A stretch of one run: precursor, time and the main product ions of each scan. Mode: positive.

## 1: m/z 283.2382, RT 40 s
idx|Product m/z|RelativeIntensity
1|69.070|999
2|160.080|940
3|83.087|820
4|55.057|617
5|93.070|617
6|119.052|617
7|41.041|494
8|57.032|494
9|67.053|494
10|81.073|494
11|71.087|370
12|79.055|370
13|43.058|247
14|95.088|247
15|97.105|247
16|99.082|247
17|107.086|247
18|109.102|247

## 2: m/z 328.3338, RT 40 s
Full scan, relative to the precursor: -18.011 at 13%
idx|Product m/z|RelativeIntensity
1|298.317|999
2|310.325|751
3|95.088|372
4|98.983|298
5|282.325|298
6|57.070|223
7|67.058|223
8|69.071|223
9|109.105|223
10|56.052|149
11|60.045|149
12|71.089|149
13|72.095|149
14|74.065|149
15|79.053|149
16|82.066|149
17|85.102|149
18|86.064|149

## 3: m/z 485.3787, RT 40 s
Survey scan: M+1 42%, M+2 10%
idx|Product m/z|RelativeIntensity
1|485.378|999
2|102.096|203
3|184.173|72
4|302.206|54
5|128.110|18
6|385.307|18
7|84.087|12
8|123.128|12
9|298.305|12
10|345.266|12
11|424.331|12
12|58.067|6
13|79.042|6
14|85.030|6
15|87.032|6
16|104.999|6
17|105.953|6
18|133.085|6

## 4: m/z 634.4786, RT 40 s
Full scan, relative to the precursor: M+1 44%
idx|Product m/z|RelativeIntensity
1|485.378|999
2|617.442|945
3|634.488|769
4|133.088|721
5|177.122|298
6|291.241|298
7|89.063|238
8|131.074|179
9|221.151|179
10|71.090|119
11|85.103|119
12|87.042|119
13|102.094|119
14|219.128|119
15|253.148|119
16|265.167|119
17|335.280|119
18|367.240|119

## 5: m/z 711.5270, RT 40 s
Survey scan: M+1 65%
idx|Product m/z|RelativeIntensity
1|711.530|999
2|312.269|24
3|155.014|18
4|211.051|18
5|286.252|18
6|311.269|18
7|617.442|18
8|634.491|18
9|62.906|12
10|133.093|12
11|237.235|12
12|285.245|12
13|291.248|12
14|313.281|12
15|331.155|12
16|373.224|12
17|391.233|12
18|447.260|12

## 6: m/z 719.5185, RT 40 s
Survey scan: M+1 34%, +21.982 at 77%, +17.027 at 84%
idx|Product m/z|RelativeIntensity
1|311.269|999
2|711.515|612
3|339.299|182
4|283.240|103
5|547.491|103
6|285.256|83
7|155.014|41
8|312.279|41
9|337.293|41
10|495.253|41
11|621.499|41
12|683.519|41
13|692.477|41
14|64.037|21
15|67.054|21
16|85.933|21
17|124.926|21
18|133.092|21

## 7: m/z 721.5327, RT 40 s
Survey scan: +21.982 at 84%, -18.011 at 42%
idx|Product m/z|RelativeIntensity
1|311.267|999
2|339.296|518
3|285.252|411
4|313.286|400
5|549.512|192
6|312.276|89
7|340.311|89
8|685.509|89
9|692.451|59
10|176.143|30
11|177.957|30
12|216.021|30
13|228.133|30
14|237.190|30
15|248.951|30
16|257.187|30
17|283.242|30
18|284.132|30

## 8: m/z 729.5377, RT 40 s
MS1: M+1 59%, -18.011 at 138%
idx|Product m/z|RelativeIntensity
1|339.301|999
2|311.267|833
3|711.526|298
4|575.526|147
5|337.282|93
6|285.252|75
7|313.296|75
8|308.296|37
9|312.264|37
10|338.290|37
11|549.522|37
12|139.014|19
13|146.858|19
14|155.014|19
15|173.131|19
16|219.216|19
17|221.147|19
18|234.882|19

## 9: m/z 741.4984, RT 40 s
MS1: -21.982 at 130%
idx|Product m/z|RelativeIntensity
1|741.507|999
2|431.229|576
3|457.254|179
4|311.279|178
5|339.314|143
6|711.511|143
7|337.288|107
8|459.276|107
9|313.271|72
10|343.268|72
11|362.298|72
12|403.204|72
13|405.230|72
14|575.529|72
15|601.541|72
16|602.555|72
17|723.463|72
18|729.479|72

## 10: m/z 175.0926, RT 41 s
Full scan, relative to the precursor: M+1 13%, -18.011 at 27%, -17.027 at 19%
idx|Product m/z|RelativeIntensity
1|132.048|999
2|130.069|397
3|104.052|124
4|77.042|85
5|118.069|68
6|44.050|51
7|103.058|51
8|157.082|51
9|158.066|51
10|115.057|34
11|133.048|34
12|147.115|34
13|55.011|17
14|67.058|17
15|81.073|17
16|91.057|17
17|95.052|17
18|102.066|17

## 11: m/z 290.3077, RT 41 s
idx|Product m/z|RelativeIntensity
1|290.306|999
2|107.092|517
3|106.088|504
4|88.078|255
5|89.082|215
6|108.093|198
7|57.071|164
8|72.092|131
9|272.300|131
10|43.055|98
11|58.077|98
12|71.089|98
13|70.073|65
14|73.093|65
15|132.046|65
16|217.183|65
17|41.039|33
18|42.047|33

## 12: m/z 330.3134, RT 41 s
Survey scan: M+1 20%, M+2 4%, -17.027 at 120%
idx|Product m/z|RelativeIntensity
1|74.061|999
2|60.046|186
3|282.288|123
4|72.082|84
5|270.288|77
6|69.074|44
7|254.292|44
8|264.285|44
9|300.309|44
10|56.052|33
11|86.058|33
12|93.069|33
13|95.088|33
14|98.989|33
15|121.104|33
16|171.154|33
17|266.299|33
18|294.280|33

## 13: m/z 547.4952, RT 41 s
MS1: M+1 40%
idx|Product m/z|RelativeIntensity
1|547.494|999
2|237.227|242
3|74.062|154
4|111.118|115
5|121.101|115
6|57.076|77
7|69.070|77
8|71.089|77
9|81.073|77
10|93.073|77
11|95.089|77
12|97.103|77
13|109.108|77
14|137.136|77
15|163.156|77
16|177.120|77
17|282.295|77
18|294.285|77

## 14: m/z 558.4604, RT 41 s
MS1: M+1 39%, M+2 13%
idx|Product m/z|RelativeIntensity
1|558.456|999
2|256.275|145
3|547.491|62
4|219.224|15
5|540.529|15
6|56.907|8
7|81.074|8
8|89.058|8
9|99.852|8
10|130.071|8
11|133.090|8
12|149.101|8
13|153.962|8
14|164.895|8
15|172.206|8
16|177.114|8
17|179.055|8
18|185.051|8

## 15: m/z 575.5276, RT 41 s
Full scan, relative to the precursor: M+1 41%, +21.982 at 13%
idx|Product m/z|RelativeIntensity
1|575.532|999
2|558.459|144
3|97.105|83
4|95.086|82
5|265.268|63
6|237.229|55
7|219.216|42
8|67.056|37
9|83.086|37
10|109.107|37
11|121.107|37
12|81.072|30
13|135.118|30
14|247.257|30
15|256.275|30
16|69.073|22
17|79.056|22
18|99.082|22

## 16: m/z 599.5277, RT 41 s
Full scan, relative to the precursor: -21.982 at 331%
idx|Product m/z|RelativeIntensity
1|599.530|999
2|575.529|512
3|313.288|453
4|239.248|135
5|93.072|96
6|311.271|96
7|67.053|58
8|81.069|58
9|109.102|58
10|119.088|58
11|131.092|58
12|203.192|58
13|57.071|39
14|71.090|39
15|79.057|39
16|85.105|39
17|91.053|39
18|95.085|39

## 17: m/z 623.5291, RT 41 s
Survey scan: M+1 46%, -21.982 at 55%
idx|Product m/z|RelativeIntensity
1|623.533|999
2|313.283|168
3|339.306|146
4|599.520|92
5|67.055|75
6|83.089|59
7|95.089|59
8|57.070|47
9|79.057|47
10|109.102|47
11|81.072|35
12|111.119|35
13|117.073|35
14|135.118|35
15|337.280|35
16|88.956|24
17|93.069|24
18|97.105|24

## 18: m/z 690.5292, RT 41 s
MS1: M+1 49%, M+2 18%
idx|Product m/z|RelativeIntensity
1|616.433|999
2|673.511|836
3|191.134|694
4|117.094|427
5|133.090|427
6|423.319|427
7|115.074|320
8|173.120|320
9|175.136|320
10|249.179|320
11|307.231|320
12|365.258|320
13|690.537|320
14|57.038|214
15|59.050|214
16|99.082|214
17|231.168|214
18|233.185|214

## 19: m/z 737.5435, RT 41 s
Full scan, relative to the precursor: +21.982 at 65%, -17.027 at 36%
idx|Product m/z|RelativeIntensity
1|737.552|999
2|162.980|184
3|311.264|184
4|597.505|184
5|690.544|184
6|312.271|122
7|319.209|122
8|475.288|122
9|550.511|122
10|575.532|122
11|578.530|122
12|639.567|122
13|719.518|122
14|143.130|61
15|175.143|61
16|177.122|61
17|182.776|61
18|202.895|61

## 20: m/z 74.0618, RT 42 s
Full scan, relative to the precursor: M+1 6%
idx|Product m/z|RelativeIntensity
1|42.035|999
2|46.068|568
3|58.032|413
4|74.062|384
5|43.018|230
6|44.052|230
7|56.053|153
8|59.037|153
9|48.406|77
10|50.452|77
11|60.044|77
12|69.056|77
13|41.029|66
14|41.929|66
15|44.921|66
16|47.925|66
17|48.940|66
18|49.982|66

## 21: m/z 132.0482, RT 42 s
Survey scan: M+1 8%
idx|Product m/z|RelativeIntensity
1|77.041|999
2|104.054|487
3|41.040|365
4|82.064|365
5|86.098|365
6|42.032|243
7|44.050|243
8|62.928|243
9|69.072|243
10|91.045|243
11|96.084|243
12|115.060|243
13|117.060|243
14|132.048|243
15|43.060|122
16|45.016|122
17|51.026|122
18|53.039|122

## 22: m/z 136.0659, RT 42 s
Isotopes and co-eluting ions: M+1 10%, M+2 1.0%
idx|Product m/z|RelativeIntensity
1|119.038|999
2|136.064|274
3|92.027|188
4|109.055|108
5|94.041|106
6|67.029|84
7|65.017|78
8|82.043|35
9|77.040|20
10|91.054|20
11|43.029|12
12|55.030|12

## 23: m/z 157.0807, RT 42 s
idx|Product m/z|RelativeIntensity
1|130.066|999
2|119.042|503
3|58.066|226
4|59.071|226
5|136.067|170
6|55.058|113
7|92.029|113
8|94.044|113
9|43.021|57
10|63.082|57
11|65.041|57
12|67.028|57
13|71.038|57
14|77.019|57
15|91.052|57
16|95.038|57
17|95.888|57
18|102.931|57

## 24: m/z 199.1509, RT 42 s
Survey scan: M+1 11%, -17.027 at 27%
idx|Product m/z|RelativeIntensity
1|67.055|999
2|109.105|698
3|81.073|116
4|55.056|102
5|83.087|80
6|95.089|58
7|91.056|50
8|59.049|48
9|69.073|46
10|85.067|46
11|71.051|40
12|43.056|34
13|155.112|34
14|41.040|33
15|57.035|31
16|93.072|29
17|107.089|27
18|111.083|26

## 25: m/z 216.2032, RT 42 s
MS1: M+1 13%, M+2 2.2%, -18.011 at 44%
idx|Product m/z|RelativeIntensity
1|55.055|999
2|69.070|968
3|83.089|680
4|67.056|457
5|57.070|419
6|97.102|414
7|81.072|412
8|95.088|369
9|109.102|346
10|79.055|310
11|43.055|263
12|107.087|262
13|93.072|198
14|41.041|185
15|121.104|169
16|44.014|135
17|111.084|128
18|71.089|66

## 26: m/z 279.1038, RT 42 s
idx|Product m/z|RelativeIntensity
1|149.027|999
2|57.070|86
3|201.054|78
4|279.102|74
5|121.032|20

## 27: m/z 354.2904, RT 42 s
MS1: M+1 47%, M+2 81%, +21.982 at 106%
idx|Product m/z|RelativeIntensity
1|149.026|999
2|354.294|435
3|69.073|211
4|279.105|211
5|91.056|169
6|93.072|169
7|98.061|169
8|201.054|169
9|56.052|126
10|67.056|126
11|79.057|126
12|81.074|126
13|83.083|126
14|105.071|126
15|121.103|126
16|125.084|126
17|290.253|126
18|308.269|126

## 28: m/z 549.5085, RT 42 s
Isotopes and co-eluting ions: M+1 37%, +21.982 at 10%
idx|Product m/z|RelativeIntensity
1|549.516|999
2|239.248|128
3|83.089|96
4|95.089|69
5|109.104|59
6|237.233|59
7|67.056|47
8|81.069|47
9|85.102|47
10|97.105|47
11|111.118|47
12|137.136|47
13|69.068|35
14|71.086|35
15|121.101|35
16|123.122|35
17|211.223|35
18|354.284|35

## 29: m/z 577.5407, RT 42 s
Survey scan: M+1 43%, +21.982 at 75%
idx|Product m/z|RelativeIntensity
1|577.541|999
2|549.512|70
3|83.086|52
4|239.244|52
5|95.088|45
6|123.120|41
7|67.059|31
8|69.072|31
9|81.073|31
10|85.100|31
11|109.104|31
12|121.104|31
13|265.261|31
14|57.071|25
15|97.105|25
16|135.120|25
17|247.248|25
18|71.087|19

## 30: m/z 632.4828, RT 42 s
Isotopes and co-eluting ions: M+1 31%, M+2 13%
idx|Product m/z|RelativeIntensity
1|577.541|999
2|615.453|221
3|191.132|198
4|133.089|151
5|249.179|142
6|115.077|113
7|173.125|113
8|175.141|113
9|307.221|113
10|57.032|85
11|59.051|57
12|99.081|57
13|117.102|57
14|123.120|57
15|233.185|57
16|237.233|57
17|266.325|57
18|289.222|57

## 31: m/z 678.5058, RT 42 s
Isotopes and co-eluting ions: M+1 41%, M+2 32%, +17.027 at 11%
idx|Product m/z|RelativeIntensity
1|678.514|999
2|661.482|776
3|133.089|386
4|521.478|272
5|177.122|218
6|291.238|218
7|87.044|163
8|89.065|163
9|265.179|163
10|309.202|163
11|335.275|163
12|45.034|109
13|71.092|109
14|131.073|109
15|175.100|109
16|191.113|109
17|209.120|109
18|221.143|109

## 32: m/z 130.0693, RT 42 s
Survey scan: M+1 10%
idx|Product m/z|RelativeIntensity
1|130.069|999
2|103.058|677
3|77.040|608
4|53.041|92
5|128.054|92
6|102.048|46
7|104.054|46
8|105.049|46
9|51.026|23
10|55.021|23
11|56.056|23
12|57.073|23
13|70.069|23
14|71.049|23
15|73.054|23
16|86.951|23
17|93.954|23
18|43.023|20

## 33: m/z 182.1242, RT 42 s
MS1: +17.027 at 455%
idx|Product m/z|RelativeIntensity
1|67.055|999
2|81.072|999
3|91.060|999
4|119.053|999
5|130.069|999
6|55.058|749
7|69.069|749
8|70.067|749
9|71.086|749
10|103.058|749
11|41.039|500
12|45.034|500
13|59.051|500
14|77.037|500
15|84.082|500
16|93.076|500
17|95.049|500
18|97.049|500

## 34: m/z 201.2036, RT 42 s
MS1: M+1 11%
idx|Product m/z|RelativeIntensity
1|86.100|999
2|69.072|353
3|71.087|149
4|67.055|112
5|88.118|112
6|43.055|75
7|44.053|75
8|81.071|75
9|41.043|37
10|57.036|37
11|68.063|37
12|73.042|37
13|79.050|37
14|82.072|37
15|104.042|37
16|111.106|37
17|114.041|37
18|118.065|37

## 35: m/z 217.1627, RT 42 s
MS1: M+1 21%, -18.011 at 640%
idx|Product m/z|RelativeIntensity
1|86.098|999
2|44.051|259
3|167.081|152
4|69.073|122
5|55.056|91
6|111.047|91
7|41.041|61
8|43.054|61
9|79.055|61
10|83.054|61
11|84.089|61
12|104.072|61
13|130.076|61
14|183.097|61
15|45.034|30
16|56.061|30
17|68.059|30
18|72.044|30

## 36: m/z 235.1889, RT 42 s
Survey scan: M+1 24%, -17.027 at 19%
idx|Product m/z|RelativeIntensity
1|56.050|999
2|86.099|892
3|61.011|739
4|104.055|627
5|105.070|288
6|44.051|196
7|69.072|196
8|74.062|196
9|57.074|98
10|59.048|98
11|85.011|98
12|99.059|98
13|101.059|98
14|106.066|98
15|122.099|98
16|125.087|98
17|156.078|98
18|218.118|98

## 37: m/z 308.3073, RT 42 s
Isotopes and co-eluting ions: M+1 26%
idx|Product m/z|RelativeIntensity
1|308.306|999
2|44.051|48
3|67.053|48
4|69.072|48
5|98.064|48
6|101.063|48
7|55.056|32
8|56.049|32
9|115.079|32
10|47.937|16
11|59.050|16
12|81.115|16
13|83.090|16
14|86.099|16
15|93.072|16
16|95.090|16
17|97.066|16
18|104.056|16

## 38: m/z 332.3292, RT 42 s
idx|Product m/z|RelativeIntensity
1|332.325|999
2|88.075|632
3|270.289|632
4|308.306|632
5|150.115|379
6|165.059|379
7|57.068|253
8|67.052|126
9|69.034|126
10|85.105|126
11|87.101|126
12|92.005|126
13|95.090|126
14|99.003|126
15|111.031|126
16|113.034|126
17|114.074|126
18|125.063|126

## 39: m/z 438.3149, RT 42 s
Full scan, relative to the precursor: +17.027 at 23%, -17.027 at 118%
idx|Product m/z|RelativeIntensity
1|155.016|999
2|57.070|190
3|71.090|190
4|98.989|190
5|83.086|127
6|97.106|127
7|109.102|127
8|261.992|127
9|267.282|127
10|67.055|63
11|69.072|63
12|79.055|63
13|81.074|63
14|84.082|63
15|85.108|63
16|95.092|63
17|111.125|63
18|113.127|63

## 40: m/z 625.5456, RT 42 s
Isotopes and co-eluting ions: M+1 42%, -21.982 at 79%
idx|Product m/z|RelativeIntensity
1|625.543|999
2|339.304|344
3|203.186|52
4|265.259|43
5|121.106|36
6|81.071|31
7|95.088|26
8|393.310|26
9|83.087|24
10|67.055|24
11|119.085|23
12|107.086|22
13|269.234|20
14|133.105|20
15|135.121|18
16|97.105|16
17|91.056|16
18|69.073|15

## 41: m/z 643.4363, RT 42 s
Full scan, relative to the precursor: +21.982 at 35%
idx|Product m/z|RelativeIntensity
1|625.535|999
2|616.416|710
3|339.304|269
4|352.165|112
5|119.092|45
6|123.083|45
7|171.130|45
8|247.255|45
9|265.268|45
10|278.129|45
11|296.132|45
12|380.188|45
13|545.454|45
14|59.051|22
15|81.072|22
16|85.069|22
17|91.058|22
18|93.065|22

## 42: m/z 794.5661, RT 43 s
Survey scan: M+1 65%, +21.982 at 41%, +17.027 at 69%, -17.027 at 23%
idx|Product m/z|RelativeIntensity
1|794.558|999
2|625.525|667
3|599.517|629
4|72.044|228
5|192.013|228
6|616.427|228
7|358.324|171
8|605.585|171
9|622.509|171
10|654.579|171
11|287.263|114
12|311.269|114
13|313.266|114
14|339.288|114
15|341.292|114
16|342.319|114
17|385.285|114
18|523.492|114

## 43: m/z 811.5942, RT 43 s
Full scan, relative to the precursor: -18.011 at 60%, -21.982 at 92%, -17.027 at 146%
idx|Product m/z|RelativeIntensity
1|625.543|999
2|622.509|215
3|794.558|142
4|599.530|130
5|311.269|104
6|72.049|78
7|385.288|78
8|654.571|78
9|312.279|52
10|313.278|52
11|339.314|52
12|386.298|52
13|621.531|52
14|639.550|52
15|723.505|52
16|174.849|26
17|196.040|26
18|206.016|26

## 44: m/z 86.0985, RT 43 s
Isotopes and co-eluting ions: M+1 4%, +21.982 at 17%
idx|Product m/z|RelativeIntensity
1|43.019|999
2|44.041|500
3|69.013|500
4|41.038|428
5|41.916|428
6|42.038|428
7|47.025|428
8|48.933|428
9|52.051|428
10|54.057|428
11|55.086|428
12|55.906|428
13|58.009|428
14|61.983|428
15|62.964|428
16|63.886|428
17|66.051|428
18|67.943|428

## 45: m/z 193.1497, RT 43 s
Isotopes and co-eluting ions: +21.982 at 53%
idx|Product m/z|RelativeIntensity
1|113.033|999
2|59.049|713
3|126.041|146
4|41.039|110
5|144.053|110
6|65.041|73
7|69.072|73
8|86.022|73
9|112.025|73
10|45.032|37
11|55.018|37
12|67.058|37
13|68.039|37
14|70.993|37
15|79.054|37
16|80.055|37
17|81.064|37
18|91.053|37

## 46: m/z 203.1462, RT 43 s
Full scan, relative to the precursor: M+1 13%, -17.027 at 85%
idx|Product m/z|RelativeIntensity
1|132.048|999
2|86.099|858
3|130.069|667
4|44.050|220
5|157.082|131
6|158.065|127
7|69.072|54
8|77.039|43
9|103.057|35
10|104.055|35
11|43.054|26
12|53.040|17
13|74.027|17
14|82.030|17
15|95.086|17
16|96.044|17
17|112.027|17
18|146.061|17

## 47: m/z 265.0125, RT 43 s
idx|Product m/z|RelativeIntensity
1|223.981|999
2|196.968|400
3|132.048|136
4|130.068|94
5|237.998|71
6|252.000|71
7|86.098|47
8|105.072|47
9|149.026|47
10|57.039|24
11|69.072|24
12|74.023|24
13|77.037|24
14|93.065|24
15|97.066|24
16|103.022|24
17|121.060|24
18|125.077|24

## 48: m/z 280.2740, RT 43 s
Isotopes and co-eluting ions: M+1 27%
idx|Product m/z|RelativeIntensity
1|149.027|999
2|150.031|785
3|280.275|314
4|57.072|298
5|202.058|154
6|201.050|100
7|58.076|60
8|101.062|60
9|196.974|60
10|41.038|40
11|53.039|40
12|65.041|40
13|67.056|40
14|69.070|40
15|122.036|40
16|223.979|40
17|43.055|20
18|55.057|20

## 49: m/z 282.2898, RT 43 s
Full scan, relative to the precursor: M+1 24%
idx|Product m/z|RelativeIntensity
1|69.073|999
2|149.029|999
3|280.275|999
4|73.029|666
5|93.073|666
6|95.088|666
7|150.031|666
8|151.028|666
9|223.988|666
10|41.023|333
11|50.909|333
12|57.032|333
13|59.053|333
14|75.040|333
15|85.103|333
16|88.038|333
17|99.084|333
18|101.069|333

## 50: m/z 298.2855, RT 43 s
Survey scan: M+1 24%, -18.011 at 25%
idx|Product m/z|RelativeIntensity
1|83.086|999
2|67.055|742
3|81.073|742
4|136.069|742
5|252.275|742
6|69.073|557
7|94.067|557
8|95.090|557
9|250.267|557
10|262.258|557
11|280.277|557
12|282.288|557
13|55.056|371
14|60.048|371
15|68.051|371
16|71.084|371
17|72.047|371
18|79.055|371

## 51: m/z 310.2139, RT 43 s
idx|Product m/z|RelativeIntensity
1|57.070|999
2|101.063|799
3|152.073|799
4|55.054|599
5|88.042|599
6|130.069|599
7|236.141|599
8|254.149|599
9|41.039|399
10|45.947|399
11|69.070|399
12|70.030|399
13|86.099|399
14|91.057|399
15|107.090|399
16|114.059|399
17|121.103|399
18|123.120|399

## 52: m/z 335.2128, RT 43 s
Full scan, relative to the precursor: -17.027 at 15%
idx|Product m/z|RelativeIntensity
1|290.189|999
2|318.183|900
3|138.028|430
4|254.225|430
5|67.054|286
6|69.073|286
7|81.072|286
8|95.088|286
9|109.111|286
10|123.120|286
11|131.094|286
12|149.027|286
13|43.019|143
14|55.057|143
15|56.970|143
16|83.091|143
17|97.107|143
18|98.097|143

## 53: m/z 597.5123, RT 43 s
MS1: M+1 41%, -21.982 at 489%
idx|Product m/z|RelativeIntensity
1|597.516|999
2|311.269|303
3|313.286|154
4|203.184|114
5|81.073|78
6|119.090|66
7|237.231|53
8|95.086|51
9|67.055|38
10|93.072|38
11|107.090|38
12|121.104|38
13|133.105|38
14|239.246|38
15|69.070|30
16|79.056|30
17|83.087|30
18|135.116|30

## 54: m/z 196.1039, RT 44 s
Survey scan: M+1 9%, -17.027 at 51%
idx|Product m/z|RelativeIntensity
1|91.056|999
2|136.080|556
3|119.052|500
4|137.062|480
5|113.030|49
6|107.054|40
7|147.047|34
8|118.071|33
9|109.067|29
10|144.050|25
11|65.039|18
12|121.029|18
13|81.072|16
14|79.054|11
15|94.045|11
16|108.086|11
17|112.025|11
18|122.039|11

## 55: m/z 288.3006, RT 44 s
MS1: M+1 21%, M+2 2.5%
idx|Product m/z|RelativeIntensity
1|288.301|999
2|91.057|803
3|106.092|582
4|136.079|487
5|119.052|460
6|57.071|282
7|71.084|282
8|88.078|282
9|137.062|282
10|70.068|169
11|41.039|113
12|85.102|113
13|107.054|113
14|43.056|56
15|56.035|56
16|69.075|56
17|94.045|56
18|108.038|56

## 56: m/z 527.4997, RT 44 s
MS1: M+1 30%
idx|Product m/z|RelativeIntensity
1|527.506|999
2|271.246|380
3|300.302|118
4|509.500|112
5|261.030|94
6|60.045|91
7|282.290|87
8|318.316|60
9|355.075|59
10|210.195|31
11|229.236|31
12|273.103|31
13|491.476|25
14|228.210|19
15|254.223|19
16|461.456|19
17|133.102|12
18|141.075|12

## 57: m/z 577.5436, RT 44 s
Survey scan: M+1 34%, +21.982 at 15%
idx|Product m/z|RelativeIntensity
1|577.541|999
2|239.244|26
3|95.089|26
4|265.266|25
5|83.087|19
6|109.105|19
7|81.072|18
8|97.103|17
9|71.087|14
10|69.072|12
11|57.070|11
12|123.120|11
13|85.103|11
14|67.055|8
15|121.104|8
16|247.253|7
17|111.120|7
18|135.123|7

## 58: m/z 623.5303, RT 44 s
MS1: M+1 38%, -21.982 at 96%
idx|Product m/z|RelativeIntensity
1|577.541|999
2|623.534|212
3|265.261|29
4|239.248|23
5|109.105|18
6|95.086|17
7|339.301|12
8|123.119|11
9|81.071|10

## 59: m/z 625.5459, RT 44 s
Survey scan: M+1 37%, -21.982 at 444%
idx|Product m/z|RelativeIntensity
1|625.543|999
2|339.301|242
3|623.530|175
4|95.086|50
5|81.071|43
6|265.264|36
7|203.190|34
8|123.122|25
9|109.105|25
10|119.085|24
11|133.102|22
12|121.104|21
13|69.070|19
14|67.054|19
15|393.318|16
16|83.087|16
17|269.236|16
18|93.070|15

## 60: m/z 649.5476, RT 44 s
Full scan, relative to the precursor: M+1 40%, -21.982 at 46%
idx|Product m/z|RelativeIntensity
1|649.544|999
2|625.546|309
3|339.301|80
4|265.261|42
5|131.089|40
6|95.086|26
7|119.088|24
8|81.072|20
9|91.054|18
10|147.122|18
11|67.054|14
12|69.070|14
13|93.074|14
14|105.072|14
15|117.074|14
16|121.106|14
17|135.121|14
18|159.126|14

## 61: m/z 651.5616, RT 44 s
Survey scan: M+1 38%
idx|Product m/z|RelativeIntensity
1|651.562|999
2|649.551|152
3|95.088|43
4|121.103|28
5|109.104|24
6|81.073|20
7|123.122|20
8|93.073|20
9|67.055|18
10|117.074|17
11|131.091|16
12|265.271|15
13|69.073|13
14|91.058|13
15|107.090|13
16|119.088|13
17|145.109|13
18|201.171|13

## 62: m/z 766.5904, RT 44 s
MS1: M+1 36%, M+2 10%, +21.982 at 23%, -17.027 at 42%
idx|Product m/z|RelativeIntensity
1|577.544|999
2|651.565|229
3|749.543|32
4|549.516|19
5|575.523|19
6|313.283|19
7|626.541|17
8|339.312|13
9|576.528|13

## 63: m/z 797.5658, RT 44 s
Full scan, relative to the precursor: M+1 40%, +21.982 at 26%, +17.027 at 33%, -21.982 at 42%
idx|Product m/z|RelativeIntensity
1|797.564|999
2|577.537|378
3|195.010|299
4|625.543|160
5|766.568|40
6|339.299|29
7|603.567|29
8|361.293|17
9|608.566|17
10|749.535|17
11|135.118|12
12|189.169|12
13|245.235|12
14|287.242|12
15|313.296|12
16|369.298|12
17|475.301|12
18|478.846|12

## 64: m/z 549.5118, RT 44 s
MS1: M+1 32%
idx|Product m/z|RelativeIntensity
1|549.515|999
2|95.089|57
3|83.089|39
4|81.073|36
5|109.104|33
6|211.214|33
7|71.088|30
8|57.072|26
9|237.229|25
10|97.103|25
11|67.056|23
12|85.103|23
13|265.268|23
14|69.073|21
15|123.122|20
16|121.106|19
17|239.246|17
18|135.121|17

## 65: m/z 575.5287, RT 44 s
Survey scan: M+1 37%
idx|Product m/z|RelativeIntensity
1|575.529|999
2|549.512|60
3|237.231|33
4|265.264|30
5|95.088|29
6|81.072|26
7|83.087|23
8|121.104|22
9|97.103|21
10|135.121|20
11|109.102|20
12|69.071|19
13|67.056|15
14|149.137|12
15|123.120|12
16|219.218|10
17|111.118|10
18|247.248|9

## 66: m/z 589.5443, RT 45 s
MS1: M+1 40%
idx|Product m/z|RelativeIntensity
1|575.529|999
2|589.548|323
3|265.264|45
4|83.089|28
5|81.070|24
6|95.086|19
7|109.104|17
8|123.119|16
9|121.104|16
10|251.246|14
11|237.231|14
12|97.103|14
13|69.071|11

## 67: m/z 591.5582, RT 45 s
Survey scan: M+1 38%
idx|Product m/z|RelativeIntensity
1|591.553|999
2|589.538|206
3|95.086|59
4|265.259|48
5|97.102|37
6|109.105|35
7|83.086|31
8|71.087|29
9|81.074|22
10|137.138|22
11|67.055|20
12|69.071|20
13|111.118|20
14|135.118|20
15|279.278|20
16|239.244|16
17|251.242|16
18|253.264|16

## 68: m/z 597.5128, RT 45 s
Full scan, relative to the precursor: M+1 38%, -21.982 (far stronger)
idx|Product m/z|RelativeIntensity
1|597.515|999
2|591.553|554
3|311.271|419
4|313.281|225
5|237.229|68
6|95.088|67
7|67.055|61
8|203.188|61
9|239.246|61
10|81.068|49
11|91.057|49
12|109.105|49
13|133.105|49
14|135.124|49
15|69.073|37
16|71.088|37
17|83.086|37
18|97.103|37

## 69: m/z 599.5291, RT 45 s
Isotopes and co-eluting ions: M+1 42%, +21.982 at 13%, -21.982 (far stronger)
idx|Product m/z|RelativeIntensity
1|599.523|999
2|313.283|322
3|597.508|84
4|67.055|66
5|119.090|64
6|95.089|55
7|109.105|54
8|135.118|49
9|71.087|49
10|239.244|48
11|121.104|48
12|91.056|47
13|85.104|44
14|311.276|39
15|123.120|39
16|81.070|36
17|161.138|33
18|147.121|32

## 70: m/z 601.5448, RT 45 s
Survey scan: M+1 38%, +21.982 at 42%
idx|Product m/z|RelativeIntensity
1|601.538|999
2|599.520|82
3|95.088|57
4|81.070|44
5|265.264|35
6|263.249|31
7|313.273|26
8|121.104|24
9|83.087|23
10|97.103|20
11|109.105|19
12|67.058|19
13|135.121|18
14|93.070|17
15|149.134|16
16|239.242|15
17|69.073|12
18|137.136|12

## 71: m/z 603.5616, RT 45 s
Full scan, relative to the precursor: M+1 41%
idx|Product m/z|RelativeIntensity
1|603.559|999
2|265.261|55
3|601.541|30
4|95.088|22
5|81.072|20
6|83.087|18
7|109.105|16
8|121.104|15
9|247.251|14
10|135.120|13
11|97.102|13
12|69.070|10
13|123.122|9
14|67.056|9
15|149.137|9
16|111.117|8
17|151.152|7
18|107.089|5

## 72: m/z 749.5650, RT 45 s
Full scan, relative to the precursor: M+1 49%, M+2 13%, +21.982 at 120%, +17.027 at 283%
idx|Product m/z|RelativeIntensity
1|603.559|999
2|577.540|274
3|265.264|39
4|313.288|12
5|339.299|12

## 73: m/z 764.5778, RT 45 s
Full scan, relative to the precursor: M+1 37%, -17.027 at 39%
idx|Product m/z|RelativeIntensity
1|575.526|999
2|577.547|48
3|311.271|19
4|592.517|15
5|339.293|11

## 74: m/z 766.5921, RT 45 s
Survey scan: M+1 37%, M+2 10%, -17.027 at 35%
idx|Product m/z|RelativeIntensity
1|577.544|999
2|575.519|48
3|313.283|17

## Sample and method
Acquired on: ABI Sciex 6600 TripleTOF
Run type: pooled QC
Sample: material: Breast cancer cells; chromatography: Reversed phase; ACQUITY UPLC BEH Amide (100 x 2.1mm,1.7um); sample source: MCF-7 cell
Project: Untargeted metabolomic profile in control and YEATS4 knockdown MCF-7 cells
